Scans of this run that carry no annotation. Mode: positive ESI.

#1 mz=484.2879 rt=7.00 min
TOP [> 60 %]: 151.0798
HIGH [25–60 %]: 126.0257
MID [5–25 %]: 81.0723	95.0880	123.0842	175.1168	191.1122	346.2146	359.2687
LOW [≤ 5 %]: 69.0720	93.0726	108.0148	109.1044	177.0968	189.1336	205.1283	334.2159	466.2747

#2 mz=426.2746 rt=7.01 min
TOP [> 60 %]: 285.2508
HIGH [25–60 %]: 62.0621
MID [5–25 %]: 57.0354	57.0718	69.0720	71.0877	81.0723	85.1037	95.0883	155.0147	254.2547	365.2203	408.2621
LOW [≤ 5 %]: 55.0561	98.9870	109.1045	211.2114	426.2744

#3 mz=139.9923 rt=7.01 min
TOP [> 60 %]: 116.9755
HIGH [25–60 %]: 57.9368	58.0671
MID [5–25 %]: 70.0674	83.0627
LOW [≤ 5 %]: 55.0309	86.8864

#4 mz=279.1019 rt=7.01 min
TOP [> 60 %]: 279.1017
HIGH [25–60 %]: 149.0279	201.0522	219.0634
MID [5–25 %]: 67.0564	81.0721	173.0564
LOW [≤ 5 %]: 58.8974	69.8922	87.8725	95.0517	171.0407

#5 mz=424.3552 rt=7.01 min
TOP [> 60 %]: 85.0309	424.3531
MID [5–25 %]: 55.0563	60.0829	69.0720	81.0722	95.0886	406.2888
LOW [≤ 5 %]: 67.0562	79.0565	83.0877

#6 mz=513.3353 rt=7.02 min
TOP [> 60 %]: 341.3149
HIGH [25–60 %]: 57.0719
MID [5–25 %]: 57.0354	69.0720	71.0878	81.0722	85.1038	95.0883	98.9872	109.1049	135.0843	155.0151	173.0250	334.7767	477.3117
LOW [≤ 5 %]: 67.0564	83.0880	367.1521

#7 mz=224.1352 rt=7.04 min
TOP [> 60 %]: 93.0727	224.1346
HIGH [25–60 %]: 113.9671	121.0683	165.0596
MID [5–25 %]: 56.9441	58.0671	60.0828	72.9391	79.0566	91.0568	97.9716	119.0528	131.9785	141.9628	155.9795	159.9739	200.9783

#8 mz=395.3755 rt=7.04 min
TOP [> 60 %]: 395.3746
HIGH [25–60 %]: 197.2068
MID [5–25 %]: 55.0561	69.0721	81.0720	95.0880	198.1915	249.8316	377.3635
LOW [≤ 5 %]: 69.9055	232.2335	302.1637

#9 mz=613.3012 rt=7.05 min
TOP [> 60 %]: 126.0257	462.2805	480.2917
HIGH [25–60 %]: 209.1386	337.2619	498.3031
MID [5–25 %]: 81.0722	105.0730	119.0889	145.1052	157.1062	159.1220	199.1534	208.0701	213.1699	227.1500	319.2511	516.3149

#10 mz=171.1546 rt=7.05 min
TOP [> 60 %]: 72.0466	89.0736	171.1541
HIGH [25–60 %]: 83.0881
MID [5–25 %]: 55.0561
LOW [≤ 5 %]: 60.0145	67.9303	78.9737	125.0996

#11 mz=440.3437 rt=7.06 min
TOP [> 60 %]: 198.1911
HIGH [25–60 %]: 440.3441
MID [5–25 %]: 55.0561	57.0718	69.0720	81.0721	83.0879	95.0881	97.1043	197.2077	215.2180	423.3167
LOW [≤ 5 %]: 152.0388	166.1634	168.1619	174.8891	190.2250	416.8273

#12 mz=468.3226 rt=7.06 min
TOP [> 60 %]: 104.1101	184.0787
HIGH [25–60 %]: 86.0990	468.3224
MID [5–25 %]: 60.0828	125.0035	450.3111
LOW [≤ 5 %]: 55.0562	67.0560	71.0756	71.0878	138.8958	198.8333	241.3014	386.7796	432.9333

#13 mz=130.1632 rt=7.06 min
TOP [> 60 %]: 130.1630
HIGH [25–60 %]: 87.0066	88.1147
MID [5–25 %]: 57.0718	74.0987	78.0010	113.9670
LOW [≤ 5 %]: 52.0423	70.0674	72.0830	72.9392	74.0257	84.0467	84.0834	86.0090	96.0122	112.9705

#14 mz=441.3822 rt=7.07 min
TOP [> 60 %]: 198.1913
MID [5–25 %]: 55.0561	57.0719	67.0563	69.0720	81.0723	83.0881	93.0728	95.0883	97.1040	166.1634	199.1943	212.1707	215.2184	424.3535
LOW [≤ 5 %]: 79.0561	107.0888	256.8971

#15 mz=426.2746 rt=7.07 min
TOP [> 60 %]: 285.2509
MID [5–25 %]: 57.0718	62.0620	71.0876	85.1037	95.0885	155.0150	254.2558	365.2205
LOW [≤ 5 %]: 57.0356	67.0565	69.0719	81.0723	109.1048	202.1000	408.2631	426.2765

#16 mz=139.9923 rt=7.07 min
TOP [> 60 %]: 116.9755
HIGH [25–60 %]: 58.0672
MID [5–25 %]: 57.9367	69.0719	72.0831	83.0628	139.9924

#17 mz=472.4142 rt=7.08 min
TOP [> 60 %]: 60.0464	472.4140
HIGH [25–60 %]: 300.2986
MID [5–25 %]: 55.0563	56.0514	67.0563	69.0718	81.0722	89.8799	92.8976	95.0884	109.1036	144.8846	213.1499	216.1658	282.2873	286.2665

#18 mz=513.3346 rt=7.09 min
TOP [> 60 %]: 341.3148
HIGH [25–60 %]: 57.0718	98.9873
MID [5–25 %]: 57.0354	67.0564	71.0877	81.0724	83.0879	85.1036	95.0884	109.1043	155.0153	477.3148
LOW [≤ 5 %]: 55.0560	69.0722	97.0673	97.1040	269.8947

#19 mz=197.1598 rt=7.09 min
TOP [> 60 %]: 57.0718	141.0952	197.1594
MID [5–25 %]: 55.0561	83.0516	95.0883	123.0840	127.0791
LOW [≤ 5 %]: 121.1058	143.9826	153.8332

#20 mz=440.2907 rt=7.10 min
TOP [> 60 %]: 299.2668
MID [5–25 %]: 57.0354	57.0718	67.0563	69.0720	71.0876	81.0722	83.0880	85.1036	95.0883	109.1045	198.1912
LOW [≤ 5 %]: 55.0562	97.1041	111.1202	123.1206	243.2394	268.2708

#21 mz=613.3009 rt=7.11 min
TOP [> 60 %]: 126.0258	462.2810	480.2919
HIGH [25–60 %]: 337.2629	498.3033
MID [5–25 %]: 81.0721	93.0727	107.0890	157.1059	159.1211	171.1222	199.1544	208.0703	209.1387	213.1696	227.1499	319.2509	516.3135

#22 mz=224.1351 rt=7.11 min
TOP [> 60 %]: 93.0727	224.1347
HIGH [25–60 %]: 113.9671	165.0596
MID [5–25 %]: 56.9441	58.0671	60.0828	72.9392	79.0566	91.0570	97.9716	119.0526	121.0685	131.9781	141.9629	155.9791	159.9739
LOW [≤ 5 %]: 200.9788

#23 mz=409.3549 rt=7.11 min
TOP [> 60 %]: 198.1913	409.3542
HIGH [25–60 %]: 391.3430
MID [5–25 %]: 55.0562	67.0563	69.0720	81.0724	83.0880	93.0724	95.0882	97.1041	107.0887	121.1047	149.1006	166.1641	193.1758	197.2066	212.1712

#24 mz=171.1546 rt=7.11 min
TOP [> 60 %]: 72.0466	89.0736	171.1543
HIGH [25–60 %]: 83.0879
MID [5–25 %]: 55.0561
LOW [≤ 5 %]: 77.0769	100.1150	130.8733	145.8821

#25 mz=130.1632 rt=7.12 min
TOP [> 60 %]: 87.0067	130.1630
HIGH [25–60 %]: 88.1147
MID [5–25 %]: 57.0719	74.0258	74.0987	78.0010	113.9671
LOW [≤ 5 %]: 52.0173	84.0834	86.0092	86.0989	96.0122

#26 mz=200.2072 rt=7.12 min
TOP [> 60 %]: 200.2069
MID [5–25 %]: 55.9363	57.0718	71.0512	88.0782	128.9545	130.1628	144.1428
LOW [≤ 5 %]: 70.0672	71.9315	72.9393	74.0985	135.9492	135.9736	146.9655

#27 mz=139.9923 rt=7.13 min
TOP [> 60 %]: 116.9754
HIGH [25–60 %]: 58.0670
MID [5–25 %]: 57.9367	83.0628
LOW [≤ 5 %]: 69.0718	70.0671

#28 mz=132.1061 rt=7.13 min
TOP [> 60 %]: 86.0990	88.0068
HIGH [25–60 %]: 89.0046	97.0124
MID [5–25 %]: 69.0720	79.0012	98.0102	115.9675	117.9630
LOW [≤ 5 %]: 57.9366	61.9717	79.9992	87.0543	100.0167	101.0139	116.9754	118.9709

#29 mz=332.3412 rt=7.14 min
TOP [> 60 %]: 91.0569	332.3405
HIGH [25–60 %]: 58.0671
MID [5–25 %]: 240.2754
LOW [≤ 5 %]: 57.0718	67.0563	69.0720	81.0721	83.8840	89.9389	121.8617	123.0838	139.1155	203.1333	259.1978	269.9565	278.0339	286.8922

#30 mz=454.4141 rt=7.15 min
TOP [> 60 %]: 198.1910	409.3536
MID [5–25 %]: 55.0562	56.9068	69.0720	81.0723	83.0878	93.0726	95.0886	97.1042	107.0885	121.1047	166.1640	193.1751	197.2076	212.1706	376.2998	391.3421

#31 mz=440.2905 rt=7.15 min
TOP [> 60 %]: 299.2668
MID [5–25 %]: 57.0354	57.0718	69.0720	71.0877	81.0723	83.0879	85.1037	95.0883
LOW [≤ 5 %]: 55.0561	67.0563	97.1040	109.1045	111.1200	123.1205	243.2387	268.2725

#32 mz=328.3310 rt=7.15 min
TOP [> 60 %]: 310.3192
MID [5–25 %]: 55.0561	56.0513	57.0719	67.0563	79.0565	81.0723	95.0883	280.3079	292.3086	310.2844
LOW [≤ 5 %]: 69.0720	82.0675	83.0879	93.0726	97.1039	107.0887	109.1044

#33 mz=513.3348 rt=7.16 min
TOP [> 60 %]: 341.3147
HIGH [25–60 %]: 57.0718
MID [5–25 %]: 57.0355	71.0877	81.0722	83.0881	85.1037	95.0883	98.9871	155.0150	477.3114
LOW [≤ 5 %]: 55.0561	67.0562	69.0721	97.1040	109.1043	391.3430	399.9650

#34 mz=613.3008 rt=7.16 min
TOP [> 60 %]: 126.0257	462.2805	480.2917
HIGH [25–60 %]: 337.2622	498.3027
MID [5–25 %]: 81.0723	107.0887	119.0891	145.1058	157.1058	159.1209	185.1370	199.1537	208.0695	209.1385	227.1503	319.2511	516.3139

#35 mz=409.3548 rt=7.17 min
TOP [> 60 %]: 198.1910	409.3540
HIGH [25–60 %]: 391.3427
MID [5–25 %]: 55.0561	69.0719	79.0565	81.0722	83.0880	95.0885	107.0887	110.0998	121.1047	124.1156	149.1007	166.1639	180.1801	197.2067	212.1710

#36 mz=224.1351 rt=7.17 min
TOP [> 60 %]: 93.0727	224.1346
HIGH [25–60 %]: 113.9671	165.0594
MID [5–25 %]: 56.9442	58.0671	60.0828	72.9392	79.0565	91.0568	97.9717	119.0526	121.0684	131.9783	141.9629	155.9791	159.9739	200.9782

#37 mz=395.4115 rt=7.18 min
TOP [> 60 %]: 84.0833	395.4113
HIGH [25–60 %]: 58.0671	123.1205
MID [5–25 %]: 81.0723
LOW [≤ 5 %]: 55.0562	57.0718	67.0563	69.0722	95.0884	140.1474	197.2069	256.2708	322.3197	350.8448	364.9015	378.3845

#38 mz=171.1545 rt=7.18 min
TOP [> 60 %]: 72.0465	89.0736	171.1543
MID [5–25 %]: 55.0561	83.0879
LOW [≤ 5 %]: 112.8667

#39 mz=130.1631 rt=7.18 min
TOP [> 60 %]: 130.1629
HIGH [25–60 %]: 87.0066	88.1147
MID [5–25 %]: 57.0718	74.0987	78.0010	113.9669
LOW [≤ 5 %]: 55.9682	72.9393	74.0258	84.0832	86.0088	96.0122

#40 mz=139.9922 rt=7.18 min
TOP [> 60 %]: 116.9754
HIGH [25–60 %]: 57.9367	58.0671
MID [5–25 %]: 69.0718	70.0672	83.0628	139.9924
LOW [≤ 5 %]: 50.9908	55.9781

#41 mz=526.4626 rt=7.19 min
TOP [> 60 %]: 149.1005
HIGH [25–60 %]: 341.3154
MID [5–25 %]: 57.0719	71.0876	81.0723	88.0418	95.0884	98.9872	106.0532	155.0149	197.0867	409.3573	427.3691
LOW [≤ 5 %]: 69.0720	85.1035	109.1043	354.3124	421.2828

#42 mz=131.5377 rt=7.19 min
TOP [> 60 %]: 86.0989	88.0069
HIGH [25–60 %]: 97.0124
MID [5–25 %]: 79.0014	115.9677	116.9753
LOW [≤ 5 %]: 69.0719	75.1021	84.9480	87.0064	121.9190

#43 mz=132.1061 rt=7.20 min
TOP [> 60 %]: 86.0989
HIGH [25–60 %]: 88.0068	89.0046	97.0125
MID [5–25 %]: 98.0100	115.9674	117.9630
LOW [≤ 5 %]: 69.0720	79.0012	79.9990	116.9749	118.9708	132.1062

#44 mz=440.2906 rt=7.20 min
TOP [> 60 %]: 299.2669
MID [5–25 %]: 57.0354	57.0718	67.0563	69.0720	71.0876	81.0723	85.1037	95.0883
LOW [≤ 5 %]: 55.0561	62.0621	83.0881	89.0622	97.1041	109.1045	123.1204	243.2392	268.2716

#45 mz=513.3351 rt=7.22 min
TOP [> 60 %]: 341.3146
HIGH [25–60 %]: 57.0719	98.9873
MID [5–25 %]: 57.0354	67.0563	69.0718	71.0875	81.0723	85.1037	95.0884	97.1039	155.0151
LOW [≤ 5 %]: 55.0561	66.9079	349.4316

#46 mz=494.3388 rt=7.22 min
TOP [> 60 %]: 104.1102	184.0788
HIGH [25–60 %]: 86.0990	125.0037	494.3383
MID [5–25 %]: 60.0828	67.0564	95.0884	98.9873	476.3252
LOW [≤ 5 %]: 81.0723	131.0900	149.1011	291.7664

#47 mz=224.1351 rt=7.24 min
TOP [> 60 %]: 93.0727	224.1348
HIGH [25–60 %]: 113.9672	159.9741	165.0596
MID [5–25 %]: 56.9441	58.0672	60.0828	72.9393	79.0566	91.0569	97.9715	119.0525	121.0685	131.9782	141.9628	155.9796	200.9780

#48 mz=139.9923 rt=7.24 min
TOP [> 60 %]: 116.9754
HIGH [25–60 %]: 57.9368	58.0671
MID [5–25 %]: 70.0673	83.0626
LOW [≤ 5 %]: 52.9785	55.0309	68.0517

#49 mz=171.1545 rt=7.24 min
TOP [> 60 %]: 72.0465	89.0736	171.1543
MID [5–25 %]: 55.0561	83.0880
LOW [≤ 5 %]: 74.8874	99.9889	100.1154	131.1561

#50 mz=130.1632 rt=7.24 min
TOP [> 60 %]: 87.0067	130.1630
HIGH [25–60 %]: 88.1147
MID [5–25 %]: 57.0718	74.0258	74.0985	78.0011	113.9672
LOW [≤ 5 %]: 50.9754	84.0831	86.0089	86.0990	96.0122	119.0667

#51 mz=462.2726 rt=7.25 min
TOP [> 60 %]: 419.2284
HIGH [25–60 %]: 149.1006	299.2664	462.2753
MID [5–25 %]: 57.0719	67.0562	69.0721	70.0911	71.0877	120.9696	189.1333	344.1641	401.2184
LOW [≤ 5 %]: 61.9910

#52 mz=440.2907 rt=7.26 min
TOP [> 60 %]: 299.2669
MID [5–25 %]: 57.0718	62.0621	69.0720	71.0877	81.0723	85.1037	95.0885	155.0152	268.2713	379.2351	422.2787
LOW [≤ 5 %]: 57.0354	67.0563	83.0880	98.9870	109.1044	440.2893

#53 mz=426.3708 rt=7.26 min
TOP [> 60 %]: 85.0309	426.3701
MID [5–25 %]: 60.0828
LOW [≤ 5 %]: 55.0562	57.0355	57.0719	69.0720	71.0878	81.0724	83.0879	95.0883	109.1045	144.1064	367.2953

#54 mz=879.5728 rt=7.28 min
TOP [> 60 %]: 299.2669	440.2895
HIGH [25–60 %]: 62.0620	422.2789
MID [5–25 %]: 57.0718	81.0721	102.8600	108.0544	111.1286	272.1742	303.8768	378.8811	389.3260	412.0265	829.7004

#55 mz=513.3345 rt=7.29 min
TOP [> 60 %]: 341.3147
HIGH [25–60 %]: 57.0718
MID [5–25 %]: 57.0355	67.0562	71.0875	81.0722	85.1036	95.0884	97.1039	98.9872	155.0148	477.3138
LOW [≤ 5 %]: 55.0560	210.0732

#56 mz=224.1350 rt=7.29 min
TOP [> 60 %]: 93.0727	224.1347
HIGH [25–60 %]: 113.9671	159.9738	165.0596
MID [5–25 %]: 56.9441	58.0671	60.0827	72.9393	79.0565	91.0571	97.9717	119.0532	121.0685	131.9781	141.9628	155.9793	200.9781

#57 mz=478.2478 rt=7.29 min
TOP [> 60 %]: 337.2832	478.2472
HIGH [25–60 %]: 67.0563	435.2029
MID [5–25 %]: 55.0562	57.0355	69.0720	81.0724	83.0879	95.0884	109.1048	334.3028
LOW [≤ 5 %]: 60.9744	79.0565

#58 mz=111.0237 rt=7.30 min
TOP [> 60 %]: 70.0672	88.0068
HIGH [25–60 %]: 97.0124
MID [5–25 %]: 79.0012	87.0065	89.0045	94.0677
LOW [≤ 5 %]: 69.0468	72.0675	93.0472

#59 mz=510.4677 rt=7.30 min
TOP [> 60 %]: 149.1005	189.1330
HIGH [25–60 %]: 411.3742
MID [5–25 %]: 69.0719	81.0723	93.0729	95.0885	107.0889	121.1047	151.0800	175.1170	191.1121	203.1496	429.3479
LOW [≤ 5 %]: 122.0900

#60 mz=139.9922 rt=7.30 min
TOP [> 60 %]: 98.0742
HIGH [25–60 %]: 99.0583	116.9754	122.0750
MID [5–25 %]: 57.0467	57.9368	58.0307	58.0671	81.0471
LOW [≤ 5 %]: 56.0515	70.0673	71.0625	82.0313	83.0627	95.0632	108.0712	123.0952	139.9914

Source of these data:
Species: Mus musculus
Instrument: Q Exactive
Project: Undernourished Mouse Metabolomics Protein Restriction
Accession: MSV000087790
